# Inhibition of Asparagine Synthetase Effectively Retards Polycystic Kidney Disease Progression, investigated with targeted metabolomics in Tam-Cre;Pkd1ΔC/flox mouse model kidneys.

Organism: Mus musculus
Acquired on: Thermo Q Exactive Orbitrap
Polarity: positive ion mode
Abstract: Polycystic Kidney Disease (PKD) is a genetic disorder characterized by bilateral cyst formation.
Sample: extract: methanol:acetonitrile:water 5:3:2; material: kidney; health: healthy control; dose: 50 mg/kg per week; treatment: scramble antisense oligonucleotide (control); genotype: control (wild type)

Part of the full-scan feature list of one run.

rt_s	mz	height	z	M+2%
1	118.528	8.0e5	-	-
1	112.528	7.1e5	-	-
1	88.509	6.7e5	-	-
1	98.014	5.2e5	-	-
1	68.993	3.8e5	-	-
1	287.889	3.7e5	-	-
1	90.007	2.0e5	-	-
2	138.480	1.4e5	-	-
3	172.956	4.6e5	-	-
3	126.972	2.5e5	-	-
3	143.959	1.3e5	-	-
3	99.014	1.4e6	-	-
3	87.004	1.1e6	-	-
3	90.009	6.6e5	-	-
3	90.507	5.3e5	-	-
3	118.528	7.9e5	-	-
3	68.993	4.4e5	-	-
3	115.964	2.8e5	-	-
4	184.986	7.3e5	-	-
4	119.086	5.2e5	-	-
4	172.956	4.2e5	-	-
4	109.023	2.9e5	-	-
4	113.029	7.6e4	-	-
4	101.012	7.4e4	-	-
4	105.520	2.8e5	-	-
4	90.507	5.2e5	-	-
5	90.526	1.0e6	-	-
6	184.986	6.6e5	-	-
6	68.993	3.4e5	-	-
6	115.964	2.5e5	-	-
9	74.096	7.1e5	-	-
9	112.528	5.0e5	-	-
9	143.959	1.2e5	-	-
9	184.986	6.6e5	-	-
9	88.509	4.2e5	-	-
10	158.003	5.1e5	-	-
13	111.522	1.8e5	-	-
15	74.096	7.6e5	-	-
15	90.507	5.3e5	-	-
16	112.528	3.9e5	-	-
16	158.961	1.8e6	-	-
18	101.012	7.2e4	-	-
21	100.014	1.6e5	-	-
24	204.967	9.8e4	-	-
26	158.003	5.0e5	-	-
26	113.964	1.7e6	-	-
28	275.889	8.1e4	-	-
29	112.018	4.5e5	-	-
29	236.939	1.3e5	-	-
29	97.515	6.3e5	-	-
29	90.507	3.7e5	-	-
30	303.884	1.3e5	-	-
31	98.515	7.6e4	-	-
32	149.956	1.2e5	-	-
32	119.086	5.5e5	-	-
32	156.966	1.5e5	-	-
33	97.515	6.6e5	-	-
33	186.956	8.2e5	-	-
33	118.086	3.6e5	-	-
33	82.537	1.5e6	-	-
34	90.507	4.7e5	-	-
34	184.876	1.0e5	-	-
34	250.627	2.0e5	-	-
34	170.445	5.6e5	3	-
34	184.986	5.1e5	-	-
34	273.950	2.0e5	-	-
34	149.953	1.1e5	-	-
34	269.845	9.8e4	-	-
34	103.053	4.6e5	-	-
34	142.590	3.2e5	-	-
34	234.114	2.1e5	-	-
34	284.021	2.0e5	-	-
34	126.595	1.8e5	-	-
34	191.091	1.8e5	-	-
34	142.035	1.8e5	-	-
34	84.011	1.5e5	-	-
34	156.085	1.4e5	-	-
34	257.143	1.2e5	-	-
35	82.014	9.2e5	-	-
35	255.939	6.8e5	1	15
35	272.942	3.9e5	-	-
35	85.045	3.8e5	-	-
35	97.055	3.5e5	-	-
35	156.593	3.3e5	-	-
35	82.040	2.9e5	-	-
35	255.163	2.7e5	-	-
35	242.629	2.7e5	-	-
35	257.635	2.6e5	-	-
35	154.036	2.1e5	-	-
35	111.012	2.0e5	-	-
35	118.035	1.9e5	-	-
35	202.629	1.9e5	-	-
35	250.960	1.8e5	-	-
35	310.814	1.7e5	-	-
35	171.100	1.7e5	-	-
35	103.548	1.6e5	-	-
35	412.907	1.5e5	3	-
35	92.043	1.5e5	-	-
35	93.039	1.4e5	-	-
35	246.166	1.4e5	-	-
35	75.032	1.3e5	-	-
35	233.624	1.2e5	-	-
35	164.761	1.1e5	-	-
35	114.558	1.1e5	-	-
35	107.040	9.8e4	-	-
35	211.119	9.8e4	-	-
35	220.367	9.7e4	-	-
35	86.993	9.1e4	-	-
35	235.129	8.4e4	-	-
35	89.545	1.4e6	-	-
35	91.543	1.3e6	-	-
35	242.648	1.3e6	2	-
35	149.597	7.8e5	-	-
35	203.467	6.3e5	3	-
35	103.552	5.8e5	-	-
35	97.552	5.6e5	-	-
35	298.187	3.6e5	-	-
35	251.160	3.5e5	-	-
35	244.947	3.3e5	-	-
35	228.619	2.5e5	-	-
35	178.108	2.3e5	-	-
35	71.531	2.2e5	-	-
35	185.103	2.2e5	-	-
35	286.133	2.1e5	-	-
35	103.543	2.0e5	-	-
35	216.140	2.0e5	-	-
35	128.418	1.9e5	-	-
35	286.958	1.7e5	-	-
35	92.541	1.7e5	-	-
35	261.005	1.5e5	-	-
35	204.787	1.4e5	-	-
35	423.955	1.3e5	-	-
35	290.682	1.3e5	-	-
35	193.113	1.3e5	-	-
35	143.049	1.3e5	-	-
35	101.053	1.2e5	-	-
35	364.172	1.0e5	-	-
35	227.944	1.0e5	-	-
35	93.602	1.0e5	-	-
35	195.621	9.7e4	-	-
35	216.152	9.2e4	-	-
35	299.656	9.1e4	-	-
35	300.486	9.1e4	-	-
35	220.622	8.7e4	-	-
35	207.627	8.3e4	-	-
35	471.208	8.2e4	-	-
35	140.056	7.5e4	-	-
35	223.989	1.8e6	1	20
35	100.025	1.6e6	1	11
35	169.046	1.2e6	1	14
35	92.040	9.1e5	-	-
35	84.038	8.8e5	-	-
35	71.529	8.6e5	-	-
35	146.030	8.2e5	1	20
35	141.051	7.8e5	-	-
35	91.045	7.8e5	-	-
35	192.124	7.4e5	2	-
35	173.626	6.3e5	-	-
35	124.041	5.7e5	-	-
35	103.054	4.8e5	-	-
35	139.098	4.7e5	-	-
35	218.984	3.4e5	1	31
35	191.116	3.2e5	-	-
35	194.124	3.2e5	3	-
35	112.112	3.2e5	-	-
35	65.073	3.0e5	-	-
35	256.468	2.7e5	-	-
35	138.108	2.5e5	-	-
35	116.087	2.1e5	-	-
35	103.051	2.0e5	-	-
35	216.632	1.9e5	-	-
35	243.117	1.7e5	-	-
35	192.111	1.7e5	-	-
35	131.082	1.6e5	-	-
35	270.031	1.5e5	-	-
35	296.965	1.5e5	-	-
35	257.622	1.5e5	-	-
35	284.172	1.5e5	-	-
35	309.975	1.4e5	-	-
35	282.031	1.4e5	-	-
35	103.561	1.4e5	-	-
35	200.103	1.4e5	-	-
35	195.025	1.4e5	-	-
35	164.067	1.3e5	-	-
35	199.611	1.2e5	-	-
35	252.163	1.1e5	-	-
35	286.026	1.1e5	-	-
35	350.667	1.1e5	-	-
35	98.035	1.1e5	-	-
35	260.142	1.0e5	-	-
35	174.025	9.7e4	-	-
35	245.995	9.4e4	-	-
35	262.632	8.6e4	-	-
36	126.103	1.8e6	1	-
36	72.028	1.2e6	-	-
36	112.087	8.3e5	-	-
36	188.613	7.0e5	-	-
36	218.126	6.3e5	3	-
36	168.051	5.5e5	-	-
36	97.053	4.8e5	-	-
36	189.115	4.3e5	-	-
36	170.041	4.0e5	-	-
36	143.997	3.9e5	-	-
36	204.134	3.8e5	-	-
36	129.139	3.6e5	-	-
36	139.527	3.1e5	-	-
36	129.576	2.8e5	-	-
36	320.218	2.4e5	-	-
36	248.161	2.4e5	-	-
36	242.617	2.4e5	-	-
36	258.145	2.3e5	-	-
36	218.150	2.3e5	-	-
36	165.051	2.2e5	-	-
36	109.561	2.1e5	-	-
36	214.770	2.0e5	-	-
36	84.034	1.9e5	-	-
36	321.651	1.8e5	-	-
36	90.045	1.8e5	-	-
36	129.594	1.8e5	-	-
36	326.686	1.7e5	-	-
36	308.218	1.7e5	-	-
36	283.169	1.5e5	-	-
36	204.585	1.5e5	-	-
36	243.109	1.4e5	-	-
36	181.605	1.4e5	-	-
36	150.099	1.3e5	-	-
36	262.151	1.3e5	-	-
36	276.167	1.2e5	-	-
36	257.130	1.2e5	-	-
36	195.627	1.2e5	-	-
36	168.100	1.1e5	-	-
36	138.581	1.1e5	-	-
36	261.156	1.1e5	-	-
36	161.441	1.0e5	-	-
36	337.186	8.1e4	-	-
36	157.094	7.5e4	-	-
36	81.521	1.8e6	-	-
36	125.986	1.6e6	-	-
36	129.020	1.6e6	-	-
36	84.081	1.2e6	-	-
36	102.034	1.0e6	-	-
36	70.013	8.8e5	-	-
36	79.018	8.1e5	-	-
36	298.097	6.3e5	-	-
36	71.530	6.3e5	-	-
36	99.531	5.0e5	-	-
36	232.140	4.0e5	-	-
36	214.106	3.4e5	-	-
36	116.574	3.3e5	-	-
36	325.089	3.2e5	-	-
36	89.108	2.9e5	-	-
36	91.028	2.7e5	-	-
36	114.061	2.7e5	-	-
36	166.114	2.7e5	-	-
36	314.104	2.6e5	-	-
36	95.546	2.5e5	-	-
36	229.155	2.4e5	-	-
36	325.161	2.4e5	-	-
36	399.145	2.3e5	-	-
36	163.108	2.2e5	-	-
36	213.098	2.1e5	-	-
36	187.642	2.1e5	-	-
36	104.542	1.8e5	-	-
36	88.023	1.7e5	-	-
36	122.587	1.6e5	-	-
36	276.155	1.5e5	-	-
36	223.160	1.4e5	-	-
36	180.621	1.4e5	-	-
36	223.621	1.4e5	-	-
36	241.658	1.4e5	-	-
36	227.642	1.4e5	-	-
36	138.600	1.4e5	-	-
36	282.827	1.4e5	-	-
36	80.034	1.3e5	-	-
36	227.114	1.2e5	-	-
36	234.145	1.2e5	-	-
36	350.229	1.2e5	-	-
36	293.171	1.1e5	-	-
36	111.558	9.4e4	-	-
36	278.135	8.7e4	-	-
36	133.097	1.3e6	-	-
36	123.594	8.0e5	-	-
36	146.081	8.0e5	-	-
36	121.069	7.7e5	-	-
36	167.013	7.5e5	-	-
36	203.223	4.8e5	-	-
36	239.967	4.4e5	-	-
36	116.071	4.0e5	-	-
36	301.073	3.4e5	-	-
36	72.081	3.0e5	-	-
36	212.103	2.8e5	-	-
36	257.977	2.6e5	-	-
36	129.102	2.6e5	-	-
36	241.130	2.5e5	-	-
36	279.155	2.2e5	-	-
36	148.110	2.0e5	-	-
36	84.960	1.8e5	-	-
36	115.087	1.7e5	-	-
36	331.135	1.6e5	-	-
36	110.542	1.5e5	-	-
36	217.085	1.4e5	-	-
36	275.208	9.3e4	-	-
36	111.039	8.2e4	-	-
36	161.128	1.5e6	-	-
36	215.088	1.1e6	-	-
37	204.957	1.5e6	-	-
37	340.932	1.1e6	-	-
37	237.070	4.8e5	-	-
37	318.937	4.0e5	-	-
37	305.057	3.9e5	-	-
37	373.044	3.6e5	-	-
37	386.925	2.7e5	-	-
37	288.922	2.5e5	-	-
37	152.947	1.6e5	-	-
37	408.919	9.1e5	1	-
37	476.907	6.5e5	-	-
37	288.918	6.1e5	-	-
37	544.894	5.2e5	-	-
37	331.147	4.6e5	-	-
37	424.893	4.0e5	-	-
37	492.881	3.8e5	-	-
37	612.882	3.8e5	-	-
37	220.935	3.5e5	-	-
37	356.905	3.5e5	-	-
37	560.868	3.4e5	-	-
37	158.165	2.9e5	-	-
37	680.869	2.9e5	-	-
37	628.856	2.6e5	-	-
37	748.856	2.5e5	-	-
37	696.843	2.5e5	-	-
37	764.831	2.1e5	-	-
37	576.843	1.8e5	-	-
37	290.916	1.4e5	-	-
37	245.048	9.4e4	-	-
37	259.064	1.1e6	-	-
37	531.014	7.4e5	-	-
37	336.015	3.5e5	-	-
37	734.976	3.1e5	-	-
37	353.129	2.9e5	-	-
37	304.895	2.3e5	-	-
37	440.869	2.2e5	-	-
37	210.158	1.8e5	-	-
37	372.882	1.7e5	-	-
37	644.831	1.6e5	-	-
37	456.843	9.4e4	-	-
37	219.083	1.7e6	-	-
37	327.051	1.6e6	-	-
37	178.059	1.2e6	-	-
37	207.051	1.2e6	-	-
37	170.092	1.0e6	-	-
37	200.041	1.0e6	-	-
37	205.155	8.9e5	-	-
37	395.039	8.7e5	-	-
37	343.025	7.9e5	-	-
37	463.026	7.9e5	-	-
37	599.001	5.6e5	-	-
37	906.826	5.1e5	-	-
37	479.000	4.8e5	-	-
37	666.989	4.5e5	-	-
37	546.988	4.4e5	-	-
37	275.038	4.0e5	-	-
37	246.181	4.0e5	-	-
37	411.013	3.9e5	-	-
37	268.028	3.9e5	-	-
37	614.975	3.3e5	-	-
37	750.951	3.2e5	-	-
37	177.061	3.1e5	-	-
37	682.963	3.0e5	-	-
37	176.116	2.7e5	-	-
37	608.869	2.4e5	-	-
37	404.003	2.4e5	-	-
37	471.990	2.2e5	-	-
37	211.142	2.1e5	-	-
37	183.110	2.0e5	-	-
37	700.900	1.9e5	-	-
37	818.938	1.9e5	-	-
37	419.977	1.8e5	-	-
37	358.999	1.7e5	-	-
37	508.856	1.6e5	-	-
37	421.117	1.6e5	-	-
37	487.964	1.5e5	-	-
37	870.951	1.5e5	-	-
37	607.965	1.5e5	-	-
37	555.952	1.4e5	-	-
37	284.002	1.4e5	-	-
37	574.876	1.1e5	-	-
38	197.101	1.7e6	1	-
38	770.851	1.4e6	1	-
38	854.812	1.2e6	1	-
38	870.786	9.8e5	-	-
38	838.838	7.9e5	1	-
38	922.800	7.5e5	-	-
38	684.844	6.8e5	-	-
38	692.831	6.5e5	1	-
38	355.058	6.4e5	-	-
38	760.818	5.9e5	-	-
38	266.119	5.9e5	-	-
38	726.824	5.9e5	1	-
38	658.837	5.7e5	1	-
38	752.831	5.7e5	1	-
